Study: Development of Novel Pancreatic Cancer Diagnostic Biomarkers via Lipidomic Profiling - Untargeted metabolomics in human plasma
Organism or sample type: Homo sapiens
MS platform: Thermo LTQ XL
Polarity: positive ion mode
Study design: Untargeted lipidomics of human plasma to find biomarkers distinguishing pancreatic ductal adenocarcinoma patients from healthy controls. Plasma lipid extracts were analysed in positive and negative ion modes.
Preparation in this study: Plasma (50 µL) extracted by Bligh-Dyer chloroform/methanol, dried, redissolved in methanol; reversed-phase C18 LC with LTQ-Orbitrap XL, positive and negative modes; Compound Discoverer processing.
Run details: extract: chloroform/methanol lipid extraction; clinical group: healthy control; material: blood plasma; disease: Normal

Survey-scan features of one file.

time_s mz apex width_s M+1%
396 758.566 1.1e6 11 43
400 259.281 3.1e5 10 -
401 272.294 1.6e5 4 -
402 258.278 1.7e6 11 -
402 209.051 2.1e5 12 -
402 83.046 1.8e5 12 -
403 199.168 2.1e5 14 -
403 195.035 1.6e5 9 -
404 808.583 2.1e5 8 -
410 452.481 2.5e5 2 -
411 784.582 1.1e6 5 46
411 792.588 3.2e5 4 -
412 61.064 3.2e6 12 -
412 810.597 2.5e5 2 -
413 369.350 1.8e6 5 27
414 742.572 1.1e6 6 44
416 768.587 1.4e6 4 49
416 772.581 4.9e5 4 -
417 149.023 6.5e5 6 -
418 279.158 3.3e6 7 17
418 301.140 1.2e6 6 -
418 205.085 6.0e5 7 -
418 794.603 3.8e5 3 -
418 391.282 3.1e5 3 -
418 272.294 2.2e5 20 -
419 209.051 2.2e5 5 -
421 731.604 3.9e5 7 42
421 834.598 1.7e5 5 -
425 760.583 8.5e5 8 48
432 810.597 4.9e5 7 50
435 260.192 1.2e5 5 -
435 195.035 1.1e5 10 -
442 786.598 8.5e5 14 47
450 258.278 1.7e6 9 -
450 302.143 3.9e5 6 -
450 272.294 3.8e5 10 -
456 812.614 4.1e5 8 55
462 480.512 2.2e6 10 34
464 301.140 2.4e6 12 16
464 281.171 4.8e5 13 -
464 272.294 3.3e5 5 -
466 149.023 1.9e6 13 -
468 205.085 1.8e6 15 -
468 279.158 9.1e6 15 17
468 259.189 2.8e6 20 16
468 391.283 6.7e5 13 -
468 199.168 5.0e5 27 -
468 287.221 4.4e5 19 -
468 304.247 3.4e5 9 -
475 759.635 5.1e5 7 -
480 788.615 4.2e5 8 -
486 785.651 2.3e5 5 -
494 270.315 3.6e6 13 20
498 286.309 1.8e7 41 -
502 287.312 3.4e6 40 -
502 391.283 6.7e5 44 -
503 564.460 7.8e5 32 -
505 280.161 1.5e6 48 -
516 647.455 4.2e5 2 -
520 122.125 4.6e5 5 -
522 508.543 2.8e6 10 40
525 258.278 2.4e6 46 -
525 149.023 1.4e6 48 -
527 279.158 9.0e6 48 -
527 205.085 1.7e6 48 -
530 199.168 3.7e5 4 -
533 301.140 6.1e6 31 17
534 83.046 4.9e5 5 -
535 281.171 1.2e6 30 -
535 309.203 5.0e5 8 -
535 157.083 4.5e5 8 -
540 463.446 5.2e6 8 27
543 813.682 5.5e5 12 -
543 787.666 5.2e5 11 -
548 135.101 3.6e5 5 -
549 260.193 3.6e5 5 -
552 122.125 4.6e5 43 -
552 135.101 3.2e5 5 -
556 260.192 3.5e5 6 -
567 199.169 4.3e5 49 -
592 258.278 2.7e6 99 -
601 536.575 1.4e6 13 -
605 287.313 1.3e6 79 -
613 286.309 6.5e6 79 -
613 199.168 4.1e5 12 -
626 122.125 4.2e5 12 -
642 83.046 4.9e5 7 -
652 413.265 3.8e5 4 -
657 205.085 2.0e6 496 -
657 287.301 8.7e5 5 -
657 83.046 5.5e5 23 -
657 122.125 4.8e5 51 -
657 413.265 4.2e5 17 -
659 279.158 1.1e7 491 16
659 199.169 4.9e5 367 -
660 287.312 8.7e5 5 -
666 287.302 8.6e5 10 -
669 287.312 7.8e5 8 -
697 287.302 8.3e5 7 -
702 287.312 8.7e5 3 -
